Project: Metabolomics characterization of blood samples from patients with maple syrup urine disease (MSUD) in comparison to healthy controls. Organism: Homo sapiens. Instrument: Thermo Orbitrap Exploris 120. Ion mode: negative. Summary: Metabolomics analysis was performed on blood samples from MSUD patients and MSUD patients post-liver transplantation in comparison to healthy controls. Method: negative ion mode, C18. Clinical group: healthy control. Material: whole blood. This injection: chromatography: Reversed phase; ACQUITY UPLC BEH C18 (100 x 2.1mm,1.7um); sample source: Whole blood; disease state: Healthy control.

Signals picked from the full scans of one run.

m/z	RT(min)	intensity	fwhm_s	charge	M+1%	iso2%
510.953	1.98	1.9e6	11	-	-	-
80.917	1.98	8.6e5	1	-	-	-
158.939	2.00	3.0e6	18	-	-	-
230.869	2.00	2.5e6	4	-	-	-
448.307	2.00	2.0e6	4	1	26	5
134.895	2.00	1.1e6	8	-	-	-
78.919	2.00	8.3e5	1	-	-	-
100.934	2.00	9.5e6	2	-	-	-
101.934	2.00	1.2e6	6	-	-	-
130.944	2.01	8.6e6	3	-	-	-
115.921	2.01	1.7e6	4	-	-	-
382.955	2.01	8.4e5	3	1	16	65
145.963	2.02	2.8e6	4	-	-	-
80.917	2.02	8.6e5	3	-	-	-
161.914	2.03	8.7e5	1	-	-	-
445.200	2.03	2.0e6	2	1	21	3
105.017	2.03	2.0e6	16	-	-	-
431.184	2.03	1.1e6	2	1	23	-
313.239	2.04	3.4e6	3	1	17	2
267.114	2.04	1.4e6	4	1	18	-
80.917	2.04	8.5e5	3	-	-	-
161.914	2.04	8.5e5	10	-	-	-
100.934	2.05	1.0e7	6	-	-	-
130.944	2.05	9.6e6	3	-	-	-
141.017	2.05	1.4e6	16	-	-	-
131.944	2.05	1.1e6	9	-	-	-
271.228	2.05	1.5e7	4	1	16	2
473.218	2.05	7.6e6	5	1	30	5
459.203	2.05	2.5e6	5	1	29	5
315.235	2.05	1.7e6	3	1	18	-
115.921	2.05	1.5e6	3	-	-	-
101.934	2.05	1.3e6	9	1	7	-
78.919	2.06	8.2e5	4	-	-	-
295.228	2.07	2.5e6	8	1	18	-
269.212	2.09	1.6e6	7	1	19	-
297.153	2.09	9.1e6	4	1	18	5
130.944	2.09	7.9e6	4	-	-	-
265.148	2.09	3.7e6	2	1	12	4
293.212	2.10	9.5e5	5	1	20	-
145.963	2.11	2.8e6	4	-	-	-
100.934	2.12	7.8e6	5	-	-	-
146.966	2.12	8.6e5	7	-	-	-
243.899	2.13	2.2e6	16	-	-	-
105.017	2.14	2.0e6	9	-	-	-
130.944	2.14	6.0e6	15	-	-	-
245.895	2.14	9.0e5	15	-	-	-
311.169	2.14	2.7e7	4	1	18	5
244.897	2.14	9.7e5	18	-	-	-
217.878	2.14	9.2e5	16	-	-	-
297.244	2.15	5.6e6	7	1	20	2
145.963	2.15	2.9e6	3	-	-	-
141.017	2.15	1.5e6	6	-	-	-
104.021	2.15	1.0e6	35	-	-	-
78.919	2.15	8.0e5	5	-	-	-
80.917	2.15	8.4e5	2	-	-	-
299.259	2.17	4.6e6	5	1	20	2
141.017	2.17	1.5e6	1	-	-	-
146.966	2.17	1.0e6	4	-	-	-
199.170	2.18	1.3e6	2	1	13	-
325.184	2.19	2.6e7	4	1	20	5
141.017	2.19	1.7e6	1	-	-	-
78.919	2.19	8.1e5	3	-	-	-
293.179	2.21	1.2e6	3	1	15	5
145.963	2.21	2.8e6	3	-	-	-
80.917	2.21	9.2e5	5	-	-	-
141.017	2.22	1.8e6	3	-	-	-
146.966	2.23	1.1e6	11	-	-	-
674.183	2.23	3.3e6	4	1	41	9
78.919	2.24	8.5e5	6	-	-	-
301.217	2.25	3.1e6	3	1	23	2
339.200	2.25	1.4e7	4	1	21	4
500.278	2.25	3.3e6	4	1	27	5
271.228	2.26	2.1e6	4	1	18	-
141.017	2.27	1.8e6	2	-	-	-
80.917	2.27	8.5e5	2	-	-	-
578.346	2.28	6.0e6	3	1	30	6
100.934	2.28	4.1e6	2	-	-	-
145.963	2.28	2.8e6	5	-	-	-
681.296	2.28	2.7e6	3	1	34	8
564.331	2.28	1.9e6	3	1	29	7
695.312	2.28	6.9e6	3	1	39	9
277.217	2.28	6.6e6	4	1	20	2
698.287	2.28	2.6e6	4	1	36	9
767.242	2.28	2.4e6	4	1	49	14
476.278	2.28	2.1e6	3	1	24	-
141.017	2.28	2.0e6	2	-	-	-
327.233	2.29	4.7e6	3	1	24	3
868.607	2.29	1.4e6	15	1	50	18
377.273	2.29	9.7e5	25	-	-	-
417.211	2.29	1.2e6	4	1	24	5
213.015	2.30	1.2e6	17	-	-	-
160.936	2.30	7.9e5	1	-	-	-
78.919	2.32	8.1e5	3	-	-	-
80.917	2.32	8.5e5	4	-	-	-
227.202	2.34	6.2e6	3	1	16	2
409.257	2.34	1.6e6	3	1	21	4
303.233	2.35	5.3e7	4	1	22	2
141.017	2.35	2.2e6	2	-	-	-
80.917	2.35	8.7e5	1	-	-	-
391.289	2.36	3.2e6	39	-	-	-
329.249	2.36	2.9e6	4	1	24	-
528.310	2.36	9.1e5	5	1	34	7
253.217	2.37	9.4e6	4	1	18	1
145.963	2.37	2.9e6	5	-	-	-
80.917	2.37	9.3e5	2	-	-	-
281.249	2.37	1.6e6	4	1	20	-
78.919	2.37	9.2e5	3	-	-	-
484.365	2.37	9.2e5	3	1	34	-
213.015	2.38	1.3e6	10	-	-	-
554.346	2.39	2.6e7	3	1	28	5
540.331	2.39	7.7e6	3	1	29	5
385.257	2.39	1.4e6	4	1	25	-
279.233	2.39	1.2e8	3	1	19	2
559.473	2.39	1.2e6	2	1	43	8
89.024	2.40	1.1e6	25	-	-	-
384.261	2.40	7.9e5	3	1	15	44
452.278	2.40	1.2e7	3	1	25	4
580.362	2.40	3.6e6	3	1	28	6
566.346	2.41	9.8e5	4	1	31	-
478.294	2.41	6.8e6	3	1	25	4
105.017	2.41	1.2e6	8	-	-	-
299.259	2.42	1.6e6	4	1	19	-
599.320	2.43	2.2e6	3	1	29	7
305.249	2.44	5.8e6	4	1	22	2
141.017	2.44	2.4e6	2	-	-	-
241.217	2.44	1.9e6	3	1	15	-
766.539	2.44	2.3e6	13	-	-	-
145.963	2.45	2.9e6	8	-	-	-
267.233	2.45	1.2e6	4	1	22	-
524.299	2.46	1.0e7	4	1	27	5
436.283	2.46	4.6e6	3	1	24	3
759.566	2.47	1.9e6	9	1	48	12
719.535	2.47	8.1e5	7	1	39	-
733.550	2.47	2.4e6	7	1	43	10
462.299	2.47	1.6e6	4	1	25	4
331.264	2.48	4.3e6	3	1	25	2
80.917	2.50	8.5e5	3	-	-	-
100.934	2.54	5.1e6	2	-	-	-
593.479	2.54	1.3e6	6	-	-	-
361.257	2.54	1.0e6	5	-	-	-
255.233	2.54	3.0e8	4	1	17	1
511.473	2.54	5.8e6	2	1	33	6
145.963	2.54	3.2e6	4	-	-	-
141.017	2.54	3.1e6	6	-	-	-
337.236	2.54	2.9e6	3	1	19	-
301.238	2.54	1.2e6	4	1	24	-
158.939	2.54	1.2e6	10	-	-	-
355.158	2.54	8.2e5	2	1	19	-
317.251	2.54	8.0e5	4	1	16	-
202.079	2.55	3.7e6	130	-	-	-
767.543	2.55	1.1e6	13	1	31	-
537.489	2.55	4.4e6	3	1	43	6
213.015	2.55	1.5e6	70	1	10	-
78.919	2.55	9.4e5	8	-	-	-
281.248	2.55	1.7e8	4	1	20	2
563.505	2.55	2.0e6	2	1	48	8
363.252	2.55	1.5e6	3	1	24	-
80.917	2.56	9.9e5	4	-	-	-
327.254	2.56	9.0e5	4	1	28	-
130.944	2.57	3.1e6	15	-	-	-
141.017	2.57	2.8e6	15	-	-	-
307.264	2.57	1.6e6	4	1	20	-
387.273	2.57	9.3e5	5	1	22	-
582.378	2.59	1.1e7	3	1	31	5
568.362	2.59	3.2e6	4	1	33	6
127.001	2.59	8.2e5	25	-	-	-
480.310	2.60	4.5e6	3	1	25	4
80.917	2.61	9.5e5	2	-	-	-
78.919	2.62	8.6e5	1	-	-	-
459.327	2.63	1.9e6	6	1	34	6
105.017	2.63	8.4e5	11	-	-	-
78.919	2.65	9.0e5	2	-	-	-
818.592	2.65	7.6e6	14	1	48	13
804.576	2.65	2.5e6	12	1	51	13
269.249	2.66	3.0e6	4	1	19	-
580.339	2.68	1.1e6	3	1	33	8
464.315	2.68	4.2e6	3	1	24	3
346.177	2.68	8.4e5	3	1	20	-
564.344	2.68	4.9e6	3	1	37	7
834.529	2.69	1.0e6	7	1	49	15
78.919	2.69	8.6e5	2	-	-	-
145.963	2.69	3.0e6	8	-	-	-
78.919	2.72	8.8e5	5	-	-	-
792.576	2.72	7.9e5	14	1	49	14
89.024	2.75	1.1e6	31	-	-	-
846.621	2.76	1.0e6	18	-	-	-
830.592	2.78	1.6e6	13	-	-	-
78.919	2.78	8.9e5	3	-	-	-
158.939	2.79	8.1e5	13	-	-	-
845.611	2.79	2.5e6	13	-	-	-
309.280	2.79	2.1e6	4	1	23	2
365.267	2.79	1.5e6	3	1	19	-
743.543	2.79	8.6e5	16	-	-	-
283.264	2.80	1.6e8	4	1	20	2
567.536	2.80	2.6e6	3	1	39	10
329.270	2.80	1.2e6	4	1	20	-
389.289	2.80	9.5e5	4	1	19	-
831.595	2.80	8.8e5	12	-	-	-
717.527	2.81	1.8e6	11	-	-	-
742.539	2.81	1.7e6	17	-	-	-
844.607	2.81	5.1e6	13	-	-	-
848.565	2.81	8.1e5	8	1	54	-
716.524	2.82	4.0e6	11	-	-	-
78.919	2.84	8.3e5	1	-	-	-
840.576	2.85	4.1e6	7	1	49	14
826.561	2.86	1.2e6	8	1	53	-
885.550	2.86	1.6e6	8	1	51	-
78.919	2.87	9.0e5	3	-	-	-
747.566	2.89	1.2e6	8	1	45	11
145.963	2.91	3.2e6	8	-	-	-
788.545	2.91	1.7e6	13	1	47	-
78.919	2.91	8.9e5	4	-	-	-
465.304	2.92	3.2e6	4	1	30	5
141.017	2.93	3.0e6	9	-	-	-
145.963	2.93	2.8e6	1	-	-	-
764.524	2.93	9.8e5	8	-	-	-
738.508	2.94	2.3e6	8	1	49	14
145.963	2.95	2.8e6	1	1	14	-
776.560	2.95	1.0e6	12	1	44	-
127.001	2.96	8.0e5	5	-	-	-
810.529	3.01	1.2e7	7	1	49	13
750.544	3.01	4.5e6	12	1	47	11
145.963	3.02	2.8e6	6	-	-	-
80.917	3.04	9.9e5	19	-	-	-
78.919	3.04	9.2e5	14	-	-	-
127.001	3.05	7.9e5	3	-	-	-
141.017	3.05	3.0e6	8	-	-	-
141.017	3.09	3.1e6	3	-	-	-
505.375	3.09	1.3e6	57	-	-	-
145.963	3.10	2.9e6	4	-	-	-
145.963	3.13	2.8e6	2	-	-	-
311.296	3.13	2.3e6	4	1	23	2
80.917	3.13	9.9e5	2	-	-	-
816.576	3.13	2.1e7	8	1	50	13
802.560	3.13	6.1e6	8	1	48	13
90.731	3.13	1.1e6	8	-	-	-
141.017	3.14	3.1e6	2	-	-	-
141.017	3.16	3.2e6	1	-	-	-
127.001	3.18	9.3e5	4	-	-	-
145.963	3.19	2.9e6	2	-	-	-
126.965	3.19	9.6e5	82	-	-	-
740.524	3.20	2.4e6	8	1	45	-
80.917	3.21	9.2e5	1	-	-	-
405.304	3.22	1.9e6	78	-	-	-
714.508	3.22	3.2e6	8	1	39	-
145.963	3.23	2.8e6	4	-	-	-
127.001	3.25	9.2e5	4	-	-	-
843.595	3.25	1.0e6	18	-	-	-
80.917	3.25	9.1e5	2	-	-	-
748.529	3.26	1.3e6	11	-	-	-
78.919	3.26	8.5e5	2	-	-	-
842.592	3.27	2.0e6	19	-	-	-
80.917	3.27	9.2e5	3	-	-	-
723.516	3.28	1.3e6	8	-	-	-
786.529	3.30	1.4e6	9	1	49	-
722.513	3.30	3.0e6	8	-	-	-
787.597	3.31	1.1e6	9	1	47	-
127.001	3.31	9.2e5	2	-	-	-
141.017	3.31	3.6e6	10	-	-	-
78.919	3.32	8.7e5	4	-	-	-
80.917	3.34	9.7e5	3	-	-	-
761.581	3.35	1.7e7	8	1	45	11
84.621	3.35	8.7e5	6	-	-	-
747.566	3.35	4.4e6	9	1	48	11
764.556	3.35	8.0e5	12	-	-	-
145.963	3.36	2.9e6	8	-	-	-
127.001	3.37	1.0e6	2	-	-	-
700.529	3.38	1.1e6	12	-	-	-
78.919	3.40	9.0e5	24	-	-	-
127.001	3.43	1.0e6	5	-	-	-
141.017	3.44	3.8e6	7	-	-	-
812.545	3.44	9.0e5	9	1	55	19
141.017	3.45	3.7e6	1	-	-	-
100.934	3.46	3.2e6	1	-	-	-
127.001	3.49	1.1e6	9	-	-	-
141.017	3.49	3.7e6	4	-	-	-
145.963	3.49	2.8e6	5	-	-	-
100.934	3.51	3.5e6	4	-	-	-
673.482	3.52	1.5e6	8	-	-	-
146.966	3.54	9.6e5	6	-	-	-
766.539	3.56	8.9e5	6	-	-	-
141.017	3.57	3.6e6	3	-	-	-
146.966	3.58	1.1e6	3	-	-	-
857.519	3.59	1.2e6	4	1	52	15
130.944	3.60	3.1e6	46	-	-	-
100.934	3.60	4.0e6	5	-	-	-
105.017	3.61	2.6e6	2	-	-	-
89.024	3.61	1.3e6	38	-	-	-
145.963	3.62	2.7e6	6	-	-	-
130.944	3.62	3.2e6	3	-	-	-
202.079	3.62	2.2e6	44	-	-	-
146.966	3.62	1.4e6	2	-	-	-
218.031	3.63	1.9e6	1	-	-	-
219.027	3.63	1.4e6	1	1	5	5
217.035	3.63	9.0e5	1	-	-	-
105.017	3.63	4.5e6	1	-	-	-
158.939	3.64	1.7e6	4	-	-	-
203.035	3.64	1.2e6	4	1	4	-
202.038	3.64	8.9e5	4	1	3	6
218.031	3.64	3.8e6	3	-	-	-
219.027	3.64	2.8e6	2	1	3	-
160.936	3.64	2.4e6	5	-	-	-
104.021	3.64	2.3e6	3	-	-	-
217.035	3.64	1.8e6	4	-	-	-
262.038	3.65	2.6e6	3	-	-	-
263.034	3.65	1.7e6	3	-	-	-
261.042	3.65	1.7e6	3	-	-	-
105.017	3.66	4.8e6	5	-	-	-
238.892	3.67	1.3e6	2	-	-	-
100.934	3.68	1.6e6	2	-	-	-
175.021	3.68	8.0e5	6	-	-	-
174.024	3.69	7.9e5	5	-	-	-
141.017	3.70	2.0e6	4	-	-	-
145.963	3.71	2.5e6	1	-	-	-
202.998	3.72	7.9e5	3	1	3	14
202.999	3.73	8.2e5	1	-	-	-
145.963	3.75	2.4e6	3	-	-	-
145.963	3.79	2.3e6	2	-	-	-
145.963	3.84	2.4e6	2	-	-	-
145.963	3.86	2.4e6	6	-	-	-
116.929	3.86	8.5e5	1	-	-	-
160.936	3.91	1.4e6	9	1	1	-
116.929	3.91	9.5e5	3	-	-	-
145.963	3.99	2.4e6	3	-	-	-
116.929	4.02	1.1e6	3	-	-	-
145.963	4.06	2.4e6	4	-	-	-
116.929	4.08	1.1e6	5	-	-	-
145.963	4.10	2.4e6	3	-	-	-
80.917	4.12	7.9e5	4	-	-	-
116.929	4.12	1.2e6	4	-	-	-
116.929	4.15	1.2e6	3	-	-	-
145.963	4.19	2.4e6	2	-	-	-
145.963	4.20	2.3e6	2	-	-	-
116.929	4.20	1.2e6	2	-	-	-
145.963	4.23	2.4e6	1	-	-	-
160.936	4.31	1.1e6	8	-	-	-
234.976	4.34	8.3e5	2	-	-	-
145.963	4.35	2.4e6	4	-	-	-
116.929	4.35	1.6e6	2	-	-	-
234.976	4.37	9.1e5	2	-	-	-
160.936	4.39	1.1e6	5	-	-	-
234.976	4.39	1.0e6	1	1	4	-
116.929	4.40	1.6e6	1	-	-	-
116.929	4.40	1.7e6	1	-	-	-
234.976	4.41	1.1e6	1	-	-	-
116.929	4.43	1.8e6	3	-	-	-
145.963	4.45	2.4e6	2	-	-	-
202.079	4.46	2.1e6	10	-	-	-
145.963	4.47	2.5e6	1	-	-	-
160.936	4.48	1.1e6	5	-	-	-
80.917	4.48	7.9e5	2	-	-	-
160.936	4.49	1.1e6	2	-	-	-
145.963	4.50	2.4e6	2	-	-	-
234.976	4.50	1.6e6	5	1	4	-
116.929	4.53	2.0e6	1	-	-	-
234.976	4.54	1.8e6	2	1	4	-
145.963	4.54	2.4e6	2	-	-	-
116.929	4.55	2.0e6	1	-	-	-
145.963	4.56	2.5e6	2	-	-	-
78.919	4.56	7.9e5	6	-	-	-
116.929	4.58	2.2e6	2	-	-	-
80.917	4.58	8.3e5	2	-	-	-
145.963	4.59	2.5e6	1	-	-	-
145.963	4.62	2.5e6	3	-	-	-
235.974	4.62	2.7e6	14	-	-	-
80.917	4.63	7.9e5	4	-	-	-
145.963	4.67	2.5e6	2	-	-	-
217.003	4.67	8.3e5	3	-	-	-
145.963	4.68	2.4e6	1	-	-	-
235.974	4.69	3.1e6	4	-	-	-
116.929	4.70	2.5e6	2	-	-	-
78.919	4.72	7.9e5	1	-	-	-
145.963	4.73	2.5e6	3	-	-	-
235.974	4.73	3.4e6	1	-	-	-
217.003	4.73	8.4e5	10	-	-	-
234.976	4.78	2.8e6	15	-	-	-
80.917	4.78	8.1e5	5	-	-	-
145.963	4.79	2.4e6	1	-	-	-
126.965	4.79	7.9e5	2	-	-	-
235.974	4.80	3.7e6	4	-	-	-
116.929	4.80	2.4e6	1	-	-	-
234.976	4.80	2.9e6	1	-	-	-
116.929	4.81	2.5e6	1	-	-	-
145.963	4.82	2.5e6	2	-	-	-
235.974	4.83	3.8e6	2	-	-	-
234.976	4.83	2.9e6	3	-	-	-
145.963	4.84	2.5e6	1	-	-	-
80.917	4.85	8.0e5	2	-	-	-
145.963	4.89	2.5e6	4	1	0	-
116.929	4.90	2.6e6	2	-	-	-
217.003	4.90	8.0e5	6	-	-	-
80.917	4.90	8.0e5	8	-	-	-
235.974	4.95	4.2e6	7	-	-	-
145.963	4.96	2.5e6	1	-	-	-
